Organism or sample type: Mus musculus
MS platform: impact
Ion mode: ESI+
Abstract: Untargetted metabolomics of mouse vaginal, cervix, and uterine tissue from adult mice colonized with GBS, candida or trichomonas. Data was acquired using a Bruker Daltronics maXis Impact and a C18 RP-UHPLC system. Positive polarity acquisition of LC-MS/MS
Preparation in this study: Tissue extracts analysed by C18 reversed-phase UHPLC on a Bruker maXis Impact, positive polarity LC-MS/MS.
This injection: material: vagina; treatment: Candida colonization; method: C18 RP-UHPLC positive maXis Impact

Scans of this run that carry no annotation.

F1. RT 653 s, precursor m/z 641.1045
mz[115.073] = 27, mz[389.245] = 31, mz[438.285] = 30, mz[467.306] = 24, mz[637.912] = 64, mz[638.083] = 31, mz[638.163] = 100, mz[638.414] = 94, mz[638.665] = 39, mz[638.757] = 30

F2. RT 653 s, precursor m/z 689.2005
mz[648.096] = 13, mz[648.435] = 9, mz[663.110] = 22, mz[663.440] = 21, mz[663.775] = 8, mz[686.177] = 6, mz[686.781] = 18, mz[687.113] = 19, mz[687.449] = 16, mz[689.200] = 100

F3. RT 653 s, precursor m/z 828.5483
mz[157.119] = 2, mz[779.511] = 3, mz[779.849] = 3, mz[780.186] = 3, mz[780.513] = 2, mz[809.523] = 1, mz[809.775] = 3, mz[810.029] = 4, mz[825.506] = 2, mz[828.549] = 100

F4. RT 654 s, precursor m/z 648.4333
mz[628.753] = 1, mz[648.433] = 100

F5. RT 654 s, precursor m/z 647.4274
mz[226.947] = 1, mz[447.288] = 1, mz[623.411] = 1, mz[623.747] = 1, mz[628.754] = 2, mz[629.090] = 3, mz[644.095] = 1, mz[645.412] = 1, mz[645.914] = 1, mz[647.427] = 100

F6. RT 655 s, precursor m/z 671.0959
mz[647.427] = 16, mz[647.764] = 16, mz[648.099] = 90, mz[648.434] = 100, mz[648.768] = 64, mz[649.104] = 30, mz[649.437] = 9, mz[649.769] = 3, mz[652.674] = 2, mz[652.923] = 2

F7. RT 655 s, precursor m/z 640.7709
mz[117.089] = 47, mz[371.234] = 39, mz[389.243] = 51, mz[409.262] = 47, mz[438.284] = 59, mz[467.301] = 45, mz[637.915] = 65, mz[638.166] = 75, mz[638.418] = 100, mz[638.670] = 39

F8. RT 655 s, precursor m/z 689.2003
mz[648.099] = 16, mz[648.433] = 15, mz[648.770] = 6, mz[662.775] = 8, mz[663.110] = 18, mz[663.443] = 12, mz[686.786] = 9, mz[687.116] = 11, mz[687.453] = 10, mz[689.200] = 100

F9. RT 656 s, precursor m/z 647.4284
mz[117.089] = 1, mz[389.244] = 2, mz[438.283] = 1, mz[505.328] = 2, mz[621.411] = 2, mz[628.752] = 2, mz[629.085] = 2, mz[645.418] = 2, mz[645.670] = 2, mz[647.428] = 100

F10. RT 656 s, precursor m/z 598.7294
mz[90.977] = 2, mz[157.119] = 1, mz[158.962] = 5, mz[226.948] = 7, mz[594.727] = 1, mz[595.063] = 6, mz[595.399] = 21, mz[595.732] = 12, mz[596.071] = 3, mz[598.731] = 100

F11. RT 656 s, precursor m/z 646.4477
mz[175.131] = 68, mz[389.243] = 91, mz[409.263] = 82, mz[447.287] = 78, mz[621.413] = 90, mz[623.411] = 66, mz[643.085] = 66, mz[643.425] = 100, mz[643.766] = 90, mz[644.089] = 70

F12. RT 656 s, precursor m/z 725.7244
mz[688.950] = 6, mz[689.201] = 10, mz[689.448] = 6, mz[722.452] = 6, mz[722.697] = 11, mz[722.950] = 8, mz[723.196] = 8, mz[723.448] = 10, mz[723.693] = 6, mz[725.724] = 100

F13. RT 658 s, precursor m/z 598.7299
mz[90.976] = 2, mz[158.961] = 4, mz[226.947] = 7, mz[594.741] = 1, mz[595.066] = 6, mz[595.400] = 24, mz[595.735] = 13, mz[596.065] = 3, mz[596.396] = 1, mz[598.730] = 100

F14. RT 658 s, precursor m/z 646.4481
mz[117.089] = 71, mz[175.129] = 48, mz[389.246] = 62, mz[447.285] = 71, mz[496.323] = 52, mz[505.329] = 49, mz[643.095] = 61, mz[643.424] = 100, mz[643.762] = 75, mz[644.096] = 61

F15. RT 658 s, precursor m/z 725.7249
mz[648.433] = 6, mz[688.952] = 7, mz[689.200] = 8, mz[689.450] = 9, mz[722.959] = 7, mz[723.199] = 5, mz[723.446] = 8, mz[723.698] = 8, mz[723.946] = 7, mz[725.724] = 100

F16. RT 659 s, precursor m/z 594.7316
mz[90.976] = 2, mz[131.104] = 1, mz[157.121] = 1, mz[158.963] = 3, mz[226.946] = 6, mz[585.385] = 1, mz[594.730] = 100

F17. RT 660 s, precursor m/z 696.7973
mz[648.099] = 47, mz[648.436] = 69, mz[648.770] = 40, mz[649.104] = 17, mz[676.778] = 10, mz[677.115] = 11, mz[677.941] = 8, mz[678.198] = 13, mz[678.443] = 13, mz[696.798] = 100

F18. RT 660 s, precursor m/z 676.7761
mz[265.957] = 11, mz[648.099] = 16, mz[648.437] = 22, mz[648.768] = 14, mz[663.926] = 8, mz[674.435] = 13, mz[674.691] = 18, mz[674.939] = 15, mz[675.192] = 11, mz[676.779] = 100

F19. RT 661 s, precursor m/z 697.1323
mz[648.100] = 22, mz[648.436] = 45, mz[648.770] = 31, mz[649.102] = 16, mz[677.116] = 9, mz[677.943] = 11, mz[678.196] = 10, mz[678.437] = 11, mz[678.692] = 8, mz[697.132] = 100

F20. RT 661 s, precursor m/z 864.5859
mz[847.566] = 1, mz[847.900] = 1, mz[862.239] = 30, mz[862.574] = 46, mz[862.907] = 33, mz[864.587] = 100

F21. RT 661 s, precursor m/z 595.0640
mz[90.974] = 3, mz[158.962] = 4, mz[226.947] = 6, mz[595.067] = 100

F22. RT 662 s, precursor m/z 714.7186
mz[696.797] = 8, mz[700.458] = 7, mz[711.473] = 71, mz[711.697] = 8, mz[711.809] = 79, mz[711.946] = 8, mz[712.142] = 57, mz[712.473] = 28, mz[712.813] = 10, mz[714.719] = 100

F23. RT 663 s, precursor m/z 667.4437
mz[647.427] = 6, mz[647.765] = 7, mz[648.101] = 100, mz[648.436] = 96, mz[648.770] = 55, mz[649.104] = 20, mz[649.438] = 5, mz[663.935] = 7, mz[664.182] = 4, mz[667.445] = 80

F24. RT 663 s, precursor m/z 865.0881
mz[157.121] = 1, mz[847.563] = 2, mz[847.900] = 2, mz[862.238] = 20, mz[862.574] = 29, mz[862.779] = 1, mz[862.909] = 22, mz[863.242] = 11, mz[863.577] = 6, mz[865.091] = 100

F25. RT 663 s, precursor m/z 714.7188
mz[648.433] = 6, mz[696.802] = 7, mz[711.474] = 50, mz[711.703] = 8, mz[711.810] = 55, mz[711.958] = 7, mz[712.141] = 37, mz[712.476] = 20, mz[712.813] = 7, mz[714.720] = 100

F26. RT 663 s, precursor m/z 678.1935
mz[648.101] = 11, mz[648.433] = 11, mz[648.768] = 4, mz[649.101] = 3, mz[663.680] = 4, mz[663.931] = 3, mz[674.686] = 7, mz[675.192] = 4, mz[676.417] = 2, mz[678.195] = 100

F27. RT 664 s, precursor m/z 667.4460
mz[643.089] = 2, mz[647.431] = 3, mz[647.767] = 3, mz[648.101] = 53, mz[648.436] = 47, mz[648.771] = 28, mz[649.103] = 10, mz[649.438] = 3, mz[663.937] = 3, mz[667.447] = 100

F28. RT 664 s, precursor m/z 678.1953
mz[648.099] = 6, mz[648.433] = 7, mz[648.772] = 3, mz[649.099] = 2, mz[663.676] = 3, mz[674.690] = 5, mz[674.942] = 4, mz[675.426] = 2, mz[676.420] = 2, mz[678.197] = 100

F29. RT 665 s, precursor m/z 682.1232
mz[662.101] = 5, mz[662.436] = 4, mz[663.434] = 5, mz[678.196] = 6, mz[678.448] = 25, mz[678.696] = 32, mz[678.945] = 26, mz[679.198] = 15, mz[679.441] = 8, mz[682.124] = 100

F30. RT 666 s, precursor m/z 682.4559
mz[648.097] = 3, mz[662.102] = 3, mz[662.446] = 3, mz[663.436] = 3, mz[667.441] = 3, mz[678.699] = 5, mz[678.945] = 16, mz[679.196] = 8, mz[679.431] = 4, mz[682.458] = 100
